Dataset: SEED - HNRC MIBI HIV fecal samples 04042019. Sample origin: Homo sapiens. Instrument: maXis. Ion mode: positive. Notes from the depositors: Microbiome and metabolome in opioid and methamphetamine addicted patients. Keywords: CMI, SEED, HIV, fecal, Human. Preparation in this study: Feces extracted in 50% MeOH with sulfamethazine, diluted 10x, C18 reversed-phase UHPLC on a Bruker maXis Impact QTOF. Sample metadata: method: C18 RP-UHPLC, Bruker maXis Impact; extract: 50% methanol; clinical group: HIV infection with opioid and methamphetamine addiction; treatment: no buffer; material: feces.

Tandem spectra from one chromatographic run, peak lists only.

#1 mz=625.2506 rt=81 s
[324.121]=0.115
[325.124]=0.022
[393.971]=0.025
[413.978]=0.022
[415.976]=0.021
[455.988]=0.027
[475.994]=0.025
[477.988]=0.041
[540.007]=0.125
[541.008]=0.024
[558.017]=0.036
[622.029]=1.000
[623.032]=0.242

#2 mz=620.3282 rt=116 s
[269.938]=0.048
[289.944]=0.063
[290.929]=0.050
[291.941]=0.058
[331.954]=0.125
[351.960]=0.116
[352.944]=0.051
[353.958]=0.042
[393.970]=0.214
[413.978]=0.126
[415.974]=0.119
[455.989]=0.188
[457.984]=0.076
[475.993]=0.239
[477.989]=0.305
[540.007]=1.000
[541.012]=0.124
[558.017]=0.311

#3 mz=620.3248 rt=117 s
[289.944]=0.067
[331.956]=0.083
[351.964]=0.091
[353.960]=0.070
[373.967]=0.050
[393.971]=0.241
[395.969]=0.042
[413.978]=0.113
[415.973]=0.121
[455.989]=0.222
[457.987]=0.064
[475.994]=0.240
[477.989]=0.309
[478.987]=0.046
[540.006]=1.000
[541.008]=0.092
[558.017]=0.345
[559.023]=0.038

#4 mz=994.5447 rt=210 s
[195.115]=0.021
[227.176]=0.021
[421.282]=0.023
[508.242]=0.023
[574.274]=0.025
[637.282]=0.021
[671.325]=0.123
[672.327]=0.041
[768.377]=1.000
[769.380]=0.408
[770.383]=0.077
[771.384]=0.022
[994.544]=0.245

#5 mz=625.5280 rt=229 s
[120.081]=0.025
[246.092]=0.021
[331.955]=0.028
[393.973]=0.044
[413.979]=0.028
[415.972]=0.032
[455.986]=0.029
[475.994]=0.039
[477.990]=0.058
[540.007]=0.154
[541.009]=0.038
[558.018]=0.062
[622.029]=1.000
[623.031]=0.395

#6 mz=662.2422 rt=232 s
[120.082]=0.033
[126.011]=0.032
[134.098]=0.035
[194.118]=1.000
[195.035]=0.442
[195.121]=0.187
[196.038]=0.034
[210.046]=0.078
[228.055]=0.081
[232.133]=0.089
[266.122]=0.153
[286.139]=0.061
[319.201]=0.342
[320.203]=0.052
[357.219]=0.147
[358.222]=0.062
[391.206]=0.147
[392.215]=0.056

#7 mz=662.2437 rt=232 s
[126.013]=0.032
[126.091]=0.030
[134.097]=0.039
[159.092]=0.049
[192.034]=0.033
[194.118]=1.000
[195.034]=0.454
[195.122]=0.151
[196.040]=0.033
[210.046]=0.065
[228.057]=0.136
[232.135]=0.112
[266.122]=0.141
[319.203]=0.339
[320.204]=0.038
[357.219]=0.148
[358.221]=0.033
[391.206]=0.155

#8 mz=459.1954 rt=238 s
[136.078]=0.065
[157.010]=0.062
[175.096]=0.083
[190.124]=0.059
[200.163]=0.095
[222.147]=0.139
[265.079]=0.063
[283.165]=0.320
[284.170]=0.097
[325.175]=1.000
[326.175]=0.203
[332.199]=0.064
[355.184]=0.132
[374.149]=0.088
[413.190]=0.064
[415.237]=0.088
[456.271]=0.062
[459.193]=0.833

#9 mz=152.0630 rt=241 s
[95.088]=0.060
[126.046]=0.062
[150.050]=0.100
[152.063]=1.000

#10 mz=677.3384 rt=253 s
[120.082]=0.077
[136.077]=0.056
[156.080]=0.070
[173.128]=0.050
[177.114]=0.060
[180.102]=0.121
[267.137]=0.062
[299.139]=0.046
[363.091]=0.048
[373.172]=0.052
[430.333]=0.113
[431.329]=0.100
[497.271]=0.124
[617.312]=0.070
[659.355]=0.041
[675.258]=0.049
[675.313]=0.051
[677.334]=1.000

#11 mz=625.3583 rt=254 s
[331.954]=0.021
[393.970]=0.029
[455.987]=0.022
[475.998]=0.028
[477.989]=0.053
[540.007]=0.126
[541.010]=0.025
[558.015]=0.046
[622.028]=1.000
[623.032]=0.245

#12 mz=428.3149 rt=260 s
[100.079]=0.032
[118.088]=0.027
[146.080]=0.026
[168.103]=0.028
[175.113]=0.025
[180.101]=0.102
[181.111]=0.022
[194.118]=0.059
[255.109]=0.022
[259.139]=0.023
[345.182]=0.029
[346.184]=0.023
[418.186]=0.022
[428.317]=1.000

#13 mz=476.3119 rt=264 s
[103.054]=0.047
[117.068]=0.041
[166.122]=0.046
[167.085]=0.045
[168.102]=0.059
[180.103]=0.519
[181.108]=0.057
[210.090]=0.116
[211.112]=0.113
[212.109]=0.129
[224.081]=0.086
[238.124]=0.537
[239.129]=0.070
[240.103]=0.059
[250.124]=0.045
[268.134]=1.000
[269.135]=0.065
[476.308]=0.061

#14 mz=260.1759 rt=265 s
[107.063]=0.123
[125.071]=0.046
[230.060]=0.038
[260.176]=1.000

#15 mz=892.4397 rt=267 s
[132.102]=0.059
[173.058]=0.048
[198.123]=0.043
[209.093]=0.065
[226.121]=0.165
[229.155]=1.000
[230.157]=0.147
[287.101]=0.308
[288.100]=0.041
[341.149]=0.043
[355.162]=0.308
[356.165]=0.063
[358.176]=0.060
[386.169]=0.164
[457.240]=0.041
[485.237]=0.082
[583.309]=0.130
[584.304]=0.045

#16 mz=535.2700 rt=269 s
[247.125]=0.034
[293.129]=0.250
[294.132]=0.028
[350.169]=0.031
[409.178]=0.145
[410.187]=1.000
[411.189]=0.357
[412.192]=0.058
[535.269]=0.602

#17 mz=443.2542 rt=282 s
[83.086]=0.058
[260.126]=0.075
[261.130]=0.051
[272.132]=0.059
[290.137]=0.787
[291.142]=0.099
[413.236]=0.085
[425.246]=0.044
[443.252]=1.000

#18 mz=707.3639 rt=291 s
[290.105]=0.077
[379.165]=0.022
[397.175]=0.046
[439.185]=0.087
[457.197]=0.129
[458.201]=0.043
[470.272]=0.024
[522.258]=0.038
[546.258]=0.033
[564.271]=0.096
[565.270]=0.034
[580.271]=0.044
[582.280]=0.312
[583.283]=0.112
[595.345]=0.054
[689.352]=0.042
[705.351]=0.033
[707.365]=1.000

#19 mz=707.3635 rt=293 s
[150.092]=0.043
[290.103]=0.104
[379.165]=0.043
[397.177]=0.052
[421.178]=0.056
[439.187]=0.113
[457.197]=0.166
[458.203]=0.045
[470.266]=0.073
[522.256]=0.059
[546.260]=0.050
[564.273]=0.085
[580.262]=0.059
[582.282]=0.361
[583.287]=0.137
[595.348]=0.183
[596.351]=0.083
[707.365]=1.000

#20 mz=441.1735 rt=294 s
[91.055]=0.025
[117.071]=0.036
[195.117]=0.031
[196.113]=0.282
[197.116]=0.033
[224.108]=0.045
[252.139]=1.000
[253.143]=0.184
[425.246]=0.021

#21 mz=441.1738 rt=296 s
[91.056]=0.036
[117.069]=0.061
[130.049]=0.037
[196.114]=0.270
[197.112]=0.036
[224.111]=0.044
[225.112]=0.026
[252.139]=1.000
[253.144]=0.215
[254.148]=0.023
[383.225]=0.023
[425.244]=0.027

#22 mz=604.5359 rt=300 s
[73.028]=0.034
[89.060]=0.106
[102.067]=0.074
[133.086]=0.106
[136.075]=0.042
[155.098]=0.036
[166.093]=0.072
[177.114]=0.049
[187.114]=0.032
[232.129]=0.039
[289.154]=0.049
[291.167]=0.036
[299.136]=0.050
[525.282]=0.037
[548.287]=0.052
[566.288]=0.039
[602.243]=0.040
[602.309]=1.000

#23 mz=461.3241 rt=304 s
[180.105]=0.105
[248.155]=0.030
[444.100]=0.042
[461.325]=1.000

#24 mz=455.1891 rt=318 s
[105.072]=0.046
[109.103]=0.058
[145.101]=0.048
[159.117]=0.055
[199.148]=0.058
[210.131]=0.124
[213.166]=0.057
[233.142]=0.065
[241.195]=0.054
[255.214]=0.058
[266.155]=1.000
[267.157]=0.156
[379.213]=0.076
[381.314]=0.145
[399.328]=0.301
[400.331]=0.115
[425.224]=0.051
[453.254]=0.715

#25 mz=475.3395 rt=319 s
[121.102]=0.022
[299.143]=0.022
[329.106]=0.024
[395.226]=0.123
[396.233]=0.037
[397.266]=0.029
[413.235]=0.120
[414.242]=0.040
[431.248]=0.116
[432.254]=0.042
[449.259]=0.124
[450.195]=0.023
[450.261]=0.037
[454.290]=0.038
[467.276]=0.039
[472.305]=0.194
[473.298]=0.077
[475.338]=1.000

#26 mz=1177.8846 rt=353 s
[339.269]=0.096
[340.273]=0.024
[357.280]=1.000
[358.283]=0.395
[359.287]=0.050
[375.290]=0.279
[376.293]=0.073
[393.301]=0.031
[767.582]=0.046
[768.585]=0.024
[785.592]=0.226
[786.596]=0.122
[787.599]=0.032

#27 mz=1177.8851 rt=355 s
[339.270]=0.063
[357.280]=1.000
[358.283]=0.260
[359.286]=0.032
[375.290]=0.177
[376.294]=0.044
[767.583]=0.027
[785.592]=0.132
[786.595]=0.070

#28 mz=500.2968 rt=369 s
[89.061]=0.106
[133.086]=0.056
[195.001]=0.057
[313.272]=0.052
[437.228]=0.055
[497.291]=0.053
[500.295]=1.000

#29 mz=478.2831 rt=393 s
[89.062]=0.017
[121.066]=0.045
[133.086]=0.032
[147.080]=0.013
[165.092]=0.029
[177.115]=0.014
[233.191]=0.033
[277.216]=0.016
[287.145]=0.014
[331.175]=0.012
[363.175]=0.013
[407.203]=0.030
[451.229]=0.026
[463.255]=0.012
[475.275]=0.094
[475.774]=0.069
[476.278]=0.021
[478.283]=1.000

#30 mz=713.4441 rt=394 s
[713.444]=1.000

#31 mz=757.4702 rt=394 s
[757.471]=1.000

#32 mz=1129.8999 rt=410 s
[149.133]=0.030
[163.149]=0.027
[169.123]=0.026
[177.164]=0.024
[191.180]=0.020
[195.139]=0.031
[209.154]=0.026
[223.170]=0.026
[245.227]=0.024
[249.186]=0.029
[263.201]=0.027
[323.274]=0.048
[341.285]=0.141
[342.288]=0.036
[359.295]=1.000
[360.298]=0.263
[361.302]=0.034

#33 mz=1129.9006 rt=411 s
[135.118]=0.020
[149.133]=0.029
[163.149]=0.028
[169.123]=0.026
[177.165]=0.026
[191.180]=0.022
[195.139]=0.034
[209.155]=0.028
[223.170]=0.026
[245.227]=0.024
[249.186]=0.029
[263.202]=0.028
[323.274]=0.051
[341.285]=0.138
[342.288]=0.037
[359.295]=1.000
[360.299]=0.263
[361.301]=0.033

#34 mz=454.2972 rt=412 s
[172.041]=0.195
[280.301]=0.126
[323.252]=0.108
[324.258]=0.044
[397.240]=0.240
[398.249]=0.056
[415.254]=0.248
[416.253]=0.076
[433.263]=0.175
[434.268]=0.080
[451.273]=0.260
[454.296]=1.000

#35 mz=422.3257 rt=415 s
[140.069]=0.055
[142.086]=0.030
[304.264]=0.034
[323.254]=0.129
[334.061]=0.040
[335.066]=0.032
[402.320]=0.035
[420.142]=0.032
[420.289]=0.047
[422.323]=1.000

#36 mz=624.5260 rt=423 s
[323.256]=1.000
[324.260]=0.188
[325.262]=0.025
[540.005]=0.035
[622.029]=0.291

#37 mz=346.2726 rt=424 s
[265.144]=0.036
[344.334]=0.040
[346.270]=1.000

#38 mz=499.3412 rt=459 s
[397.220]=0.029
[397.273]=0.716
[398.274]=0.181
[413.241]=0.025
[497.288]=0.028
[499.341]=1.000

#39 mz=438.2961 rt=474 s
[130.072]=0.030
[141.017]=0.053
[146.059]=0.087
[159.094]=0.066
[188.072]=0.251
[319.195]=0.058
[337.208]=0.028
[438.296]=1.000

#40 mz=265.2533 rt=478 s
[67.056]=0.189
[69.069]=0.239
[79.054]=0.492
[81.070]=0.618
[83.086]=0.379
[93.071]=0.615
[95.086]=1.000
[97.065]=0.724
[107.085]=0.814
[109.102]=0.618
[111.082]=0.222
[121.102]=0.979
[122.105]=0.204
[123.118]=0.317
[135.117]=0.760
[149.133]=0.406
[247.242]=0.216
[265.251]=0.653

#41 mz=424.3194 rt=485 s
[86.099]=0.117
[424.318]=1.000

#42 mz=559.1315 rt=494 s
[133.088]=0.022
[208.033]=0.020
[223.066]=0.018
[225.061]=0.049
[227.042]=0.023
[267.003]=0.019
[268.998]=0.024
[281.055]=0.017
[283.053]=0.020
[299.063]=0.017
[301.211]=0.053
[357.064]=0.052
[358.063]=0.023
[559.130]=1.000

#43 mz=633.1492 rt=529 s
[184.891]=0.021
[223.065]=0.024
[224.066]=0.021
[225.064]=0.015
[281.051]=0.021
[283.051]=0.028
[287.012]=0.022
[301.057]=0.024
[331.100]=0.015
[332.106]=0.020
[343.013]=0.030
[344.005]=0.014
[355.070]=0.014
[356.069]=0.024
[357.067]=0.089
[358.062]=0.022
[373.098]=0.019
[633.149]=1.000

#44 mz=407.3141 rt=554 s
[319.262]=0.196
[405.168]=0.064
[405.260]=0.307
[405.323]=0.061
[407.313]=1.000

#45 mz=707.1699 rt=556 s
[133.085]=0.019
[184.891]=0.022
[190.900]=0.018
[223.063]=0.027
[225.062]=0.028
[282.048]=0.018
[287.009]=0.019
[299.078]=0.022
[355.069]=0.046
[356.070]=0.034
[357.071]=0.073
[358.076]=0.017
[359.029]=0.020
[362.027]=0.026
[373.098]=0.023
[431.089]=0.016
[705.616]=0.016
[707.168]=1.000

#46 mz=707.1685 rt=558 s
[73.047]=0.019
[184.892]=0.023
[223.065]=0.036
[225.050]=0.018
[266.999]=0.017
[268.998]=0.024
[281.056]=0.018
[285.012]=0.018
[342.015]=0.019
[343.012]=0.018
[355.070]=0.052
[356.072]=0.076
[357.071]=0.094
[358.073]=0.023
[373.098]=0.025
[428.279]=0.054
[429.278]=0.018
[707.167]=1.000

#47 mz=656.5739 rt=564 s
[95.060]=0.031
[112.087]=0.210
[113.092]=0.030
[149.130]=0.027
[163.148]=0.033
[184.889]=0.033
[266.282]=0.031
[339.270]=0.033
[357.281]=0.210
[358.285]=0.050
[374.318]=0.041
[376.332]=1.000
[377.335]=0.291
[378.345]=0.028
[635.639]=0.030
[653.572]=0.103
[654.576]=0.027
[656.574]=0.281

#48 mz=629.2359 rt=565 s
[95.062]=0.066
[266.999]=0.053
[331.103]=1.000
[332.110]=0.198
[333.114]=0.068
[335.220]=0.104
[336.329]=0.121
[343.103]=0.443
[344.105]=0.124
[348.300]=0.196
[349.311]=0.052
[351.339]=0.073
[353.356]=0.205
[355.072]=0.064
[626.385]=0.054
[626.545]=0.138
[627.463]=0.060
[627.560]=0.078

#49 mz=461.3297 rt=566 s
[93.070]=0.031
[97.103]=0.024
[121.104]=0.050
[154.043]=0.089
[156.038]=0.029
[166.125]=0.034
[184.891]=0.037
[197.085]=1.000
[198.087]=0.107
[199.082]=0.295
[334.310]=0.033
[402.373]=0.070
[459.287]=0.021

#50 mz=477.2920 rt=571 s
[91.056]=0.060
[121.102]=0.031
[147.117]=0.118
[167.085]=0.079
[177.011]=0.035
[184.889]=0.089
[195.136]=0.034
[251.051]=0.060
[253.042]=1.000
[254.045]=0.184
[309.106]=0.685
[310.105]=0.109
[350.138]=0.041
[365.169]=0.287
[366.169]=0.090
[462.266]=0.035

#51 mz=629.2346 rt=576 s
[97.103]=0.050
[145.064]=0.114
[223.203]=0.110
[237.222]=0.136
[252.233]=0.076
[266.248]=0.096
[294.242]=0.064
[312.253]=0.049
[331.103]=1.000
[332.106]=0.165
[335.219]=0.052
[343.105]=0.390
[344.105]=0.116
[349.235]=0.126
[353.357]=0.102
[355.066]=0.073
[626.395]=0.061
[629.243]=0.064

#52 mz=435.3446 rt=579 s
[139.072]=0.060
[154.122]=0.200
[155.123]=0.041
[184.890]=0.063
[242.850]=0.025
[319.261]=0.101
[320.262]=0.037
[416.391]=0.024
[433.260]=0.031
[435.342]=1.000

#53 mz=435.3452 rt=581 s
[139.074]=0.040
[154.124]=0.013
[173.021]=0.017
[184.889]=0.035
[319.261]=0.120
[320.266]=0.027
[435.345]=1.000

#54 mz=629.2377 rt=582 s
[158.963]=0.024
[184.890]=0.027
[285.008]=0.029
[299.108]=0.022
[300.118]=0.022
[331.104]=1.000
[332.104]=0.158
[333.112]=0.027
[333.204]=0.040
[335.223]=0.031
[343.101]=0.243
[344.105]=0.078
[347.213]=0.038
[349.236]=0.114
[626.405]=0.040
[627.481]=0.039
[627.541]=0.028
[629.236]=0.048

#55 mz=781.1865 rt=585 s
[142.056]=0.020
[184.891]=0.021
[223.072]=0.035
[224.062]=0.020
[281.052]=0.041
[283.051]=0.023
[299.060]=0.041
[301.062]=0.025
[343.012]=0.027
[355.071]=0.114
[356.069]=0.037
[357.070]=0.065
[359.037]=0.028
[361.022]=0.022
[373.094]=0.039
[430.085]=0.019
[779.535]=0.019
[781.186]=1.000

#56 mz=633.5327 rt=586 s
[319.224]=0.030
[331.102]=0.157
[332.107]=0.123
[333.108]=0.080
[335.221]=0.106
[336.324]=0.038
[337.238]=0.029
[343.103]=0.082
[345.116]=0.031
[349.230]=0.068
[353.354]=0.047
[355.262]=0.055
[357.283]=0.045
[376.329]=0.042
[528.381]=0.029
[630.476]=0.055
[631.492]=0.271
[633.532]=1.000

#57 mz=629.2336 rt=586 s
[121.066]=0.024
[331.102]=1.000
[331.225]=0.024
[332.107]=0.153
[333.208]=0.041
[335.218]=0.081
[343.101]=0.344
[344.104]=0.079
[347.212]=0.024
[349.230]=0.026
[353.356]=0.029
[376.330]=0.032
[379.232]=0.023
[429.332]=0.053
[626.389]=0.045
[626.433]=0.041
[627.478]=0.034
[629.242]=0.026

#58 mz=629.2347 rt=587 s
[331.104]=1.000
[332.105]=0.142
[333.114]=0.053
[334.309]=0.027
[335.226]=0.050
[336.223]=0.028
[343.103]=0.402
[344.105]=0.063
[355.078]=0.024
[376.343]=0.024
[626.401]=0.038
[626.572]=0.027
[627.455]=0.047
[629.238]=0.034

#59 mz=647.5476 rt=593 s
[184.890]=0.086
[284.815]=0.039
[348.290]=0.047
[367.375]=0.059
[419.255]=0.135
[587.463]=0.063
[644.483]=0.089
[645.498]=0.083
[647.545]=1.000

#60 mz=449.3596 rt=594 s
[184.889]=0.060
[187.038]=1.000
[188.038]=0.051
[205.047]=0.040
[344.054]=0.068
[431.130]=0.038
[449.358]=0.112

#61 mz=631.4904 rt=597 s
[331.103]=1.000
[332.106]=0.227
[333.207]=0.072
[335.221]=0.462
[336.223]=0.095
[336.324]=0.051
[337.235]=0.278
[338.240]=0.077
[343.103]=0.458
[344.107]=0.088
[349.236]=0.208
[350.244]=0.050
[353.351]=0.071
[357.278]=0.129
[376.334]=0.161
[629.235]=0.055
[629.473]=0.095
[631.490]=0.985

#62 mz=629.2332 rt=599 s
[209.117]=0.069
[299.115]=0.045
[326.305]=0.058
[331.103]=1.000
[332.106]=0.225
[333.204]=0.215
[334.213]=0.033
[335.215]=0.058
[343.103]=0.292
[344.105]=0.073
[349.235]=0.111
[357.281]=0.127
[358.278]=0.037
[376.331]=0.085
[626.408]=0.032
[626.488]=0.047
[627.464]=0.036
[629.232]=0.034

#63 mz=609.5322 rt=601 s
[109.104]=0.011
[245.225]=0.014
[277.138]=0.015
[293.211]=0.041
[309.121]=0.043
[317.208]=0.011
[319.223]=0.048
[321.239]=0.095
[323.254]=0.022
[329.207]=0.014
[331.228]=0.029
[336.327]=0.028
[337.325]=0.019
[353.350]=0.011
[357.280]=0.022
[606.477]=0.018
[607.428]=0.025
[609.533]=1.000

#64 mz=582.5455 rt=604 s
[247.242]=0.037
[265.253]=0.060
[282.280]=0.217
[283.283]=0.027
[299.139]=1.000
[300.143]=0.140
[317.210]=0.021
[580.467]=0.029

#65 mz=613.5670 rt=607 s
[317.210]=0.201
[318.213]=0.036
[331.227]=0.049
[332.291]=0.030
[333.240]=0.413
[333.326]=0.029
[334.246]=0.109
[334.311]=0.709
[335.314]=0.225
[336.324]=0.058
[349.320]=0.028
[351.337]=1.000
[352.341]=0.290
[353.353]=0.049
[354.350]=0.021
[610.535]=0.044
[611.464]=0.305
[613.567]=0.166

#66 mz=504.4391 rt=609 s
[80.948]=0.018
[184.891]=0.036
[276.224]=0.027
[304.261]=0.427
[305.265]=0.092
[504.438]=1.000

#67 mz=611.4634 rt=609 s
[317.209]=0.537
[318.215]=0.141
[329.212]=0.154
[331.227]=0.148
[332.298]=0.267
[333.241]=0.533
[334.245]=0.131
[334.312]=0.882
[335.314]=0.161
[336.325]=0.237
[349.321]=0.325
[351.338]=0.925
[352.339]=0.260
[353.353]=0.339
[354.356]=0.092
[609.449]=0.344
[609.534]=0.090
[611.465]=1.000

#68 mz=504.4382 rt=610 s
[184.889]=0.034
[276.232]=0.095
[277.232]=0.019
[304.262]=0.519
[305.266]=0.093
[501.355]=0.027
[501.394]=0.020
[504.439]=1.000

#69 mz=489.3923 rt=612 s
[184.891]=0.042
[187.036]=0.038
[319.260]=0.081
[487.357]=0.077
[489.392]=1.000

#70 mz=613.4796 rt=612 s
[315.195]=0.141
[316.196]=0.050
[317.210]=0.142
[319.225]=0.188
[320.228]=0.033
[331.226]=0.084
[332.295]=0.042
[333.240]=0.350
[334.245]=0.109
[334.310]=0.081
[336.324]=0.057
[349.322]=0.036
[351.339]=0.122
[352.338]=0.035
[353.349]=0.043
[611.465]=0.501
[611.544]=0.047
[613.479]=1.000

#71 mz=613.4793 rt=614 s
[301.213]=0.019
[315.192]=0.038
[317.213]=0.028
[318.214]=0.013
[319.225]=0.062
[321.239]=0.022
[323.258]=0.020
[331.225]=0.054
[333.241]=0.398
[334.244]=0.057
[335.253]=0.032
[336.324]=0.015
[351.334]=0.025
[353.351]=0.015
[610.454]=0.033
[611.463]=0.148
[611.549]=0.152
[613.480]=1.000

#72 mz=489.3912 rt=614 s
[317.246]=0.208
[487.352]=0.059
[489.392]=1.000

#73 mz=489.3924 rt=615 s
[317.245]=0.116
[487.324]=0.038
[489.392]=1.000

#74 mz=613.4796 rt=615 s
[315.193]=0.021
[315.230]=0.019
[317.206]=0.026
[319.227]=0.071
[321.241]=0.071
[323.254]=0.124
[324.257]=0.024
[331.224]=0.061
[333.240]=0.348
[334.247]=0.075
[334.312]=0.022
[335.255]=0.048
[336.327]=0.018
[351.338]=0.023
[610.449]=0.027
[611.464]=0.091
[611.547]=0.161
[613.480]=1.000
